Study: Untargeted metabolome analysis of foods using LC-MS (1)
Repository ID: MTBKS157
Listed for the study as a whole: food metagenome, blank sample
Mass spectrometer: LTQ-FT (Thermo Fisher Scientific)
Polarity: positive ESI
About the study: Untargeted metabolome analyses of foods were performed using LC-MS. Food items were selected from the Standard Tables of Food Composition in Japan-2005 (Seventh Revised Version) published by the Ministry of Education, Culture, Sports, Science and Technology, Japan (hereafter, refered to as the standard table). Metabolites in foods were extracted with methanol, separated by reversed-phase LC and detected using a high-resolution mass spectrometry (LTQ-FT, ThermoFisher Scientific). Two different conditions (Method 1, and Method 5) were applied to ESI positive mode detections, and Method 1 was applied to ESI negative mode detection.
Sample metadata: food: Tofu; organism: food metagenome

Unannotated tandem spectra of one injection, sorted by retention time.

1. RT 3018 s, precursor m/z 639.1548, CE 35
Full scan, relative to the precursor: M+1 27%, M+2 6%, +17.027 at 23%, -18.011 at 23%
Strong (20-100%) | 621.372 620.678 607.352 606.475 605.774 580.803 495.180 478.306 477.189 257.063 207.047
Medium (5-20%) | 566.586 554.492 539.612 510.237 466.341 432.451 429.248 371.001 353.336 242.964 181.213

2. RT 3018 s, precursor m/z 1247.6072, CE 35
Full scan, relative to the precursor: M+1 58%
Strong (20-100%) | 1084.110 953.487 844.227 834.318 481.838
Medium (5-20%) | 783.210 373.160

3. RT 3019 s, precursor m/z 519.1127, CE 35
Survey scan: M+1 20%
Strong (20-100%) | 271.066
Weak (0-5%) | 433.163

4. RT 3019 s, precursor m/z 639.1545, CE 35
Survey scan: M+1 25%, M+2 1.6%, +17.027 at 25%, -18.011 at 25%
Strong (20-100%) | 621.402 620.772 477.205 388.046
Medium (5-20%) | 602.578 585.491 549.919 530.963 507.398 481.467 476.459 467.315 397.205 367.357 329.020 207.118
Weak (0-5%) | 541.258 477.845 432.195

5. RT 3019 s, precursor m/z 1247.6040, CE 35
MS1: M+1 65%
Strong (20-100%) | 1211.630 1132.480 891.426 865.192 837.278 595.607 402.711

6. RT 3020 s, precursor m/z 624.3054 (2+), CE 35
Strong (20-100%) | 1085.859 940.351 813.963 608.221 607.165 606.149 600.364 580.427 573.333 554.382 551.923 551.080 543.469 539.345 470.628 469.989 461.656 455.432 389.727 385.541 210.067
Medium (5-20%) | 380.065

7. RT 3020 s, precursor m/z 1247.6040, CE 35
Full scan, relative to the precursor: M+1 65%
Strong (20-100%) | 1233.357 1122.866 1013.138 990.512 982.573

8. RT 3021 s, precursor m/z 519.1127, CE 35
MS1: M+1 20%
Strong (20-100%) | 271.045
Weak (0-5%) | 433.145

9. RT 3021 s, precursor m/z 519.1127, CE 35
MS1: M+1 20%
Strong (20-100%) | 272.077 271.075
Weak (0-5%) | 434.075 432.989

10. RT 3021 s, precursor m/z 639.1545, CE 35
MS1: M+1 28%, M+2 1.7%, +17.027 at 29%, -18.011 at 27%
Strong (20-100%) | 628.928 622.394 621.322 620.371 601.870 597.130 553.418 539.972 525.572 511.373 506.305 477.167 407.359 207.017
Medium (5-20%) | 607.559 606.214 516.983 482.381 480.014 415.138 413.496 206.071

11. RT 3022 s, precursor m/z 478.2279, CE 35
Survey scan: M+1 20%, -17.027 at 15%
Strong (20-100%) | 443.108 442.428 424.963 407.298 249.006 231.110 195.035
Medium (5-20%) | 406.677 381.225 321.105 303.202 285.165 212.881
Weak (0-5%) | 461.140 423.157 389.195 363.208 267.132 263.043 182.970 176.922 135.057

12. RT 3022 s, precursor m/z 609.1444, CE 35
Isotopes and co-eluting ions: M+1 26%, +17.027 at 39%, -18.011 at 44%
Strong (20-100%) | 591.419 454.171 436.388
Medium (5-20%) | 590.695 576.493 573.424 547.405 452.284 446.939 329.184 303.003
Weak (0-5%) | 599.776 572.383 566.210 565.404 474.950 466.030 434.368 422.077 309.166 305.264 297.332

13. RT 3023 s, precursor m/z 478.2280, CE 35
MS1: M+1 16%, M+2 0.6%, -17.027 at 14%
Strong (20-100%) | 442.915 425.220 407.187 249.001 230.909 195.074
Medium (5-20%) | 381.189 321.100 303.197
Weak (0-5%) | 461.245 389.235 363.221 284.931 263.135 212.814 177.027 135.125

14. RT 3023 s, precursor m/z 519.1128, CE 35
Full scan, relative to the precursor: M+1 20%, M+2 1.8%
Strong (20-100%) | 272.048 271.073
Weak (0-5%) | 501.954 434.068 433.131

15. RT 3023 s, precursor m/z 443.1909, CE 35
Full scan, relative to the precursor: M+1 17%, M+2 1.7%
Strong (20-100%) | 425.128 406.738 248.952
Medium (5-20%) | 407.381 303.275 251.185 231.014 195.072
Weak (0-5%) | 402.435 389.403 385.015 381.260 363.235 321.068 285.194 225.064 182.935

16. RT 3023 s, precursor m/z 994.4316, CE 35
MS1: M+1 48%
Strong (20-100%) | 976.408
Medium (5-20%) | 606.231 588.402
Weak (0-5%) | 966.498 958.399 948.448 930.402 786.436 768.369 689.206 623.188 605.327 562.399 544.340

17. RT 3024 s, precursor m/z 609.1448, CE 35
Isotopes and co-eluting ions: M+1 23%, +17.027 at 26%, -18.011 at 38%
Strong (20-100%) | 591.348 454.261 436.286
Medium (5-20%) | 590.265 579.484 577.131 573.248 511.516 485.467 464.075 432.387 391.006 378.827 367.013 204.986
Weak (0-5%) | 568.046 546.829 483.142 479.480 452.474 372.116 360.046

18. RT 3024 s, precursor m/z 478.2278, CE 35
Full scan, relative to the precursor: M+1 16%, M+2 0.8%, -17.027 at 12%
Strong (20-100%) | 443.008 425.219 407.257 248.934 230.876 195.018
Medium (5-20%) | 442.308 424.414 381.201 321.129 303.117 212.844
Weak (0-5%) | 388.969 363.175 285.240 265.988 263.072 261.087 182.935 177.071 134.990

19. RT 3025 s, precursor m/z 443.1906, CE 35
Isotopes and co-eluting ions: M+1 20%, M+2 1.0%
Strong (20-100%) | 425.285
Medium (5-20%) | 407.358 389.266 248.959 230.958
Weak (0-5%) | 406.709 396.996 382.995 381.421 363.376 356.981 321.191 285.189 273.121 268.901 260.767 259.205 223.058 221.191 219.202 183.096 127.894

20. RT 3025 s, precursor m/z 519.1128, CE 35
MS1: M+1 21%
Strong (20-100%) | 272.163 271.073
Weak (0-5%) | 501.742 438.888 434.171 433.433

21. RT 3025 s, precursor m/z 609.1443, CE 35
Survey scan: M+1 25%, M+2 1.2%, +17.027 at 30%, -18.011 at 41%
Strong (20-100%) | 597.762 591.271 590.273 576.361 573.190 565.313 498.843 454.235 436.270
Medium (5-20%) | 580.769 564.544 563.814 525.849 522.821 521.917 520.254 452.356 415.197 412.005 411.115 377.232 366.216

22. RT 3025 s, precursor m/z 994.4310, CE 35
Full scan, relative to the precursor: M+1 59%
Strong (20-100%) | 976.462
Medium (5-20%) | 623.300 606.282 588.339
Weak (0-5%) | 977.512 965.899 958.388 950.472 930.376 786.288 688.977 605.516 570.405 562.270 543.965

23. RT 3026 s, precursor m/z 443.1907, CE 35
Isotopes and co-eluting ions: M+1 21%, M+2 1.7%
Strong (20-100%) | 425.247 407.121
Medium (5-20%) | 321.227 303.116 248.934 230.861
Weak (0-5%) | 399.356 396.753 381.339 375.840 339.242 332.862 285.170 272.861 271.207 234.944 218.998 213.089 194.972 183.091 177.057 135.029

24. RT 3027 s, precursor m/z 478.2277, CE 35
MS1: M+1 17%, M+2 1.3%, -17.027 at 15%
Strong (20-100%) | 444.082 443.264 426.129 424.984 408.321 250.037 248.881 230.852 196.113 195.050
Medium (5-20%) | 461.116 442.479 407.502 382.181 321.902 304.204 303.097 231.887 212.869
Weak (0-5%) | 381.068 286.057 266.251

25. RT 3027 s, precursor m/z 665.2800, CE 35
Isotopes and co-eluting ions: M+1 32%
Strong (20-100%) | 648.309 647.275 633.371 629.262 605.290
Medium (5-20%) | 646.265 611.194 597.316 573.394 510.235 508.335 496.267 464.213
Weak (0-5%) | 632.730 616.379 615.405 525.404 490.305 489.406 478.197 369.260 337.241

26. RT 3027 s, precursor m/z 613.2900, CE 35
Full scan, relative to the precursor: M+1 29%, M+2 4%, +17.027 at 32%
Strong (20-100%) | 595.430 581.330 572.035 481.329 437.442 387.000 342.329 225.246
Medium (5-20%) | 594.679 580.243 577.220 567.399 521.585 485.154 436.736 431.948 368.794 356.689 339.197 324.336 227.118 207.150

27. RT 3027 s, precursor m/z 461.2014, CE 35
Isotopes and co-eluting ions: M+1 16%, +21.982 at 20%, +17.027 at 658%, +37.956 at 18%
Strong (20-100%) | 443.193 442.532 425.214 416.683 415.990 213.013
Medium (5-20%) | 438.984 420.282 417.412 412.182 408.177 389.070 375.242 341.259 298.965 257.266 255.172 239.093 195.164
Weak (0-5%) | 253.073 132.841

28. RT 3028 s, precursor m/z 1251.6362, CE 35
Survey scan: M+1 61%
Strong (20-100%) | 1233.934 1193.641 1122.631 829.474 767.671 466.281 367.787
Medium (5-20%) | 909.448 598.006

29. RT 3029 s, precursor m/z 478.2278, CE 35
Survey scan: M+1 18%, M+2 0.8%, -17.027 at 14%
Strong (20-100%) | 443.981 442.943 426.114 425.265 408.225 250.006 248.897 230.942 196.072 195.046
Medium (5-20%) | 461.031 407.128 382.230 322.081 304.100 286.128 232.020
Weak (0-5%) | 461.952 442.280 381.252 214.022 183.842

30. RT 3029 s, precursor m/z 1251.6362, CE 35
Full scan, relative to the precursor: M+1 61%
Strong (20-100%) | 1224.845 1208.755 1173.569 1169.467 1094.815 1058.487 838.603 816.319
Medium (5-20%) | 1197.554 1051.279 833.373 759.207 473.047

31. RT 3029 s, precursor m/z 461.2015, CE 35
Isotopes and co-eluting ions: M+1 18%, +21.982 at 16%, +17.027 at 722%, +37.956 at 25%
Strong (20-100%) | 443.210 294.303
Medium (5-20%) | 446.272 425.218 420.359 417.011 414.942 397.848 397.132 387.155 365.393 359.035 354.253 335.118 319.137 297.095 269.106 255.093 231.049 213.000 204.095 195.175

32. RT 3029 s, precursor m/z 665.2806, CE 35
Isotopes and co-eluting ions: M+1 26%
Strong (20-100%) | 648.414 647.236 633.282 629.307 605.305 597.262 510.262
Medium (5-20%) | 616.117 573.257 508.449 496.152 478.230 464.259
Weak (0-5%) | 544.346 525.325 524.319 507.702 490.304 489.272 465.396 369.307 337.172

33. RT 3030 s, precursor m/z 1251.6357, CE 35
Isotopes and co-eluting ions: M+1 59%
Strong (20-100%) | 1211.968 1079.978 834.479 668.627

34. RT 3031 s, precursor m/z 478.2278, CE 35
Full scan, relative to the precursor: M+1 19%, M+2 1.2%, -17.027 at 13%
Strong (20-100%) | 444.175 443.361 426.066 425.068 408.004 249.996 248.954 230.788 196.126 195.000
Medium (5-20%) | 461.056 442.380 390.220 382.341 364.165 322.121 321.379 304.212 303.165 231.985 212.883
Weak (0-5%) | 286.265

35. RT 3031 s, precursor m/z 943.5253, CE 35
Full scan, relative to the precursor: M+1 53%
Strong (20-100%) | 797.499 781.012 525.016 423.336
Medium (5-20%) | 870.652 813.014 647.966 531.394 360.897

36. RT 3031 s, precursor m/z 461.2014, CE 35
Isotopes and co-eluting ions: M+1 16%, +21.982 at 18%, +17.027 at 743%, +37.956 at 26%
Strong (20-100%) | 443.165 429.352 425.046 417.340 313.315 256.958
Medium (5-20%) | 452.178 444.403 441.928 433.260 424.020 418.076 411.442 373.390 372.041 345.116 339.256 299.277 248.762 244.072 241.031 186.898

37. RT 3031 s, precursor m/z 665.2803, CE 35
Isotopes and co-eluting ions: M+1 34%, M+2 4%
Strong (20-100%) | 648.263 647.225 633.269 629.245 605.288 597.309 510.277
Medium (5-20%) | 616.326 615.530 573.357 524.274 508.336 496.301 478.224 464.163
Weak (0-5%) | 611.247 525.347 490.402 489.589 369.078 337.155 319.266

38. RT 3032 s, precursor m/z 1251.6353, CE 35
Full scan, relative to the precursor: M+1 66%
Strong (20-100%) | 1199.179 1141.364 727.555
Medium (5-20%) | 772.749 711.998 441.421

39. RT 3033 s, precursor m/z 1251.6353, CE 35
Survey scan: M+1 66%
Strong (20-100%) | 1236.638 1220.089 1181.045 1176.253 1078.861 927.124 881.910 818.698 788.472 769.741 769.003 681.723 577.878 426.079 400.102
Medium (5-20%) | 1201.960 698.513

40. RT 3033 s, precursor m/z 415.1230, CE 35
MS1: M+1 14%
Strong (20-100%) | 289.048 270.707 180.965
Medium (5-20%) | 229.058 210.976
Weak (0-5%) | 397.235 379.240 376.796 221.050 123.005

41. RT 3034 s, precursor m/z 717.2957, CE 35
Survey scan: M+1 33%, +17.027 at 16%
Strong (20-100%) | 699.182 681.520 666.150 540.990 523.371 473.104 449.119 401.153
Medium (5-20%) | 699.844 697.018 689.824 688.007 675.780 659.641 642.591 629.026 625.242 605.715 454.689 437.045 378.341 311.038

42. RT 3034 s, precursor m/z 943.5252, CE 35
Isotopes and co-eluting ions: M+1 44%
Strong (20-100%) | 925.026 917.074 850.665 815.262 786.735 599.466 573.365 486.952
Medium (5-20%) | 899.180 842.729 812.513 797.073 731.367 727.288 637.115 616.762 607.536 581.373 571.125 512.994 482.866 441.538

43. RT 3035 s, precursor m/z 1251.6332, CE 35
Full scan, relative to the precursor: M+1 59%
Strong (20-100%) | 1234.464 1202.422 1068.178 1059.141 937.894 824.592 790.909 768.726
Medium (5-20%) | 982.261

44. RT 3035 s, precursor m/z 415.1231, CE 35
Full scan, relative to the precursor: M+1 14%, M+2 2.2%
Strong (20-100%) | 288.850 180.978
Medium (5-20%) | 270.902 229.047 211.094
Weak (0-5%) | 398.157 397.194 355.058 152.942 127.088

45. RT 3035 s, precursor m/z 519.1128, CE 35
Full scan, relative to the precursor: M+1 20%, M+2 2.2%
Strong (20-100%) | 503.129 485.162 381.122 315.062 273.193 272.198 271.126
Medium (5-20%) | 467.197 383.148 365.189 339.214 297.235
Weak (0-5%) | 441.075 435.170 434.066 423.211 399.126 369.117 363.111 231.123 195.046

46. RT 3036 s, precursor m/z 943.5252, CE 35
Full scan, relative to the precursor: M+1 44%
Strong (20-100%) | 872.351 856.127 849.797 789.781 776.568 769.501 762.761 741.458 740.474 714.950 531.025 520.542 380.434
Medium (5-20%) | 908.003 900.110 797.353 764.580 696.595 442.472 424.418

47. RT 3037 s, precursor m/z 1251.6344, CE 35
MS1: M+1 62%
Strong (20-100%) | 1231.048 1224.551 983.856 900.454 587.323
Medium (5-20%) | 979.292

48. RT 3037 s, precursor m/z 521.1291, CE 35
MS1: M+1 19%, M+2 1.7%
Strong (20-100%) | 503.089 485.053 381.133 315.186 273.127 272.136
Medium (5-20%) | 467.107 383.188 339.254 297.169 271.086
Weak (0-5%) | 441.271 434.969 434.023 399.186 369.021 365.104 363.238 195.083

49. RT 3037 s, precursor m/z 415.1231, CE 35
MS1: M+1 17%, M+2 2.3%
Strong (20-100%) | 288.944 180.978
Medium (5-20%) | 229.056 211.009 168.854
Weak (0-5%) | 397.270 396.435 355.142 271.292 153.041

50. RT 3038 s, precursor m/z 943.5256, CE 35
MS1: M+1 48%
Strong (20-100%) | 926.675 858.441 855.813 827.607 813.859 792.016 782.341 677.406 653.357 599.529 472.363 387.453
Medium (5-20%) | 925.685 868.159 776.404 618.337 525.224 523.622 518.941 488.998 476.516 310.903

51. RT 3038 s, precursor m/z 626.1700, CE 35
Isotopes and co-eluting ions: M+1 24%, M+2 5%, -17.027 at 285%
Strong (20-100%) | 603.399 591.136 590.527 513.268 414.963 397.142
Medium (5-20%) | 589.679 584.861 581.650 574.724 559.496 554.408 549.383 540.874 539.167 536.132 481.428 470.859 461.204 450.368 422.841 206.979

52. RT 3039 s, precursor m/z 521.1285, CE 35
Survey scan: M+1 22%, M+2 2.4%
Strong (20-100%) | 503.097 485.039 381.151 315.167 273.195
Medium (5-20%) | 383.175 339.234 297.240 272.116 271.089
Weak (0-5%) | 467.148 441.094 434.053 423.125 401.103 399.259 365.029 363.071 195.128

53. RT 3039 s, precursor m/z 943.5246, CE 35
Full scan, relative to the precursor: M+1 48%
Strong (20-100%) | 815.120 798.131 781.082 772.828 673.515 616.538 589.675 574.451 377.444
Medium (5-20%) | 856.425 827.350 804.747 742.668 600.338 582.189 428.291

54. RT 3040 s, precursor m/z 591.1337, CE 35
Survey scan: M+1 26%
Strong (20-100%) | 181.057 177.051
Medium (5-20%) | 573.259 572.236 568.400 531.073 450.229 393.038 207.097
Weak (0-5%) | 582.332 554.555 529.999 523.088 506.298 492.111 436.299 404.254 397.285 393.728 371.270 367.193 272.051

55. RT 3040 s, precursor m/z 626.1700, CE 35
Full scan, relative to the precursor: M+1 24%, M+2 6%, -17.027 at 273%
Strong (20-100%) | 608.322 607.038 590.944 590.093 583.187 494.390 471.419 433.038 415.127 411.094
Medium (5-20%) | 594.624 593.585 588.764 478.093 466.325 463.258 431.985 397.154 385.178 356.076 351.276 181.204

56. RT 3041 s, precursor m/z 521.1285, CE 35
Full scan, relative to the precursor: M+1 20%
Strong (20-100%) | 504.171 503.116 486.060 316.194 315.051 274.146 273.072
Medium (5-20%) | 485.024 384.103 383.127 382.192 381.158 340.223 298.081 297.143 195.104
Weak (0-5%) | 468.120 442.135 424.009 399.167 339.102 271.104

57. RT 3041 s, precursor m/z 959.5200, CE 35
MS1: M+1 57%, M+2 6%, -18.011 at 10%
Strong (20-100%) | 942.259 937.512 934.050 923.361 918.588 784.186 616.535 436.806
Medium (5-20%) | 941.492 940.627 927.274 914.853 833.623 797.181 599.516 468.828 466.514 464.552

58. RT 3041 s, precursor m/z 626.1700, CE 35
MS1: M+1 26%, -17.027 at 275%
Strong (20-100%) | 616.375 608.219 607.026 593.636 590.957 549.926 432.510 415.094
Medium (5-20%) | 601.565 546.715 544.475 534.989 489.360 475.495 457.438 433.266 428.082 410.677 325.262 275.179 180.992 177.145

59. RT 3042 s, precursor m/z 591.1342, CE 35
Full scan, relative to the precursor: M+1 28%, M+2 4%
Strong (20-100%) | 181.033 177.023
Medium (5-20%) | 573.088 572.149 436.407 323.899 207.222
Weak (0-5%) | 573.814 567.722 554.737 544.925 531.440 520.855 515.219 510.875 504.878 440.315 364.762 339.812 325.206 311.229 196.210

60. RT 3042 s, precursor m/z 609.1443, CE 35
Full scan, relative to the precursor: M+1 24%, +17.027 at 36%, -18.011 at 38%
Strong (20-100%) | 601.426 592.976 577.353 566.121 565.042 544.595 538.065 445.220 432.304 416.266 380.261 375.194
Medium (5-20%) | 574.025 561.397 546.168 519.225 323.292 319.378 315.963 277.223 187.180 182.172

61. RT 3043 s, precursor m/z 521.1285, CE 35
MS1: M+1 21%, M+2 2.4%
Strong (20-100%) | 504.179 503.243 486.093 316.148 274.136 273.066
Medium (5-20%) | 485.174 384.148 382.329 340.249 339.148 315.114 298.163 195.036
Weak (0-5%) | 468.126 424.211 402.346 383.169 366.246 363.798 297.236 195.954

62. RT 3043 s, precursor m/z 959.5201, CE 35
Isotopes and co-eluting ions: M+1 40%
Strong (20-100%) | 941.952 936.610 898.998 897.565 870.998 831.893 749.057 720.585 698.932 635.008 599.495 275.941
Medium (5-20%) | 934.750 830.637 787.166 737.367 453.479 441.310 423.222 405.339 403.399

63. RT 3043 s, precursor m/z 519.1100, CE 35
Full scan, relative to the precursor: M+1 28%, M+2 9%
Strong (20-100%) | 271.078
Medium (5-20%) | 432.982
Weak (0-5%) | 501.174
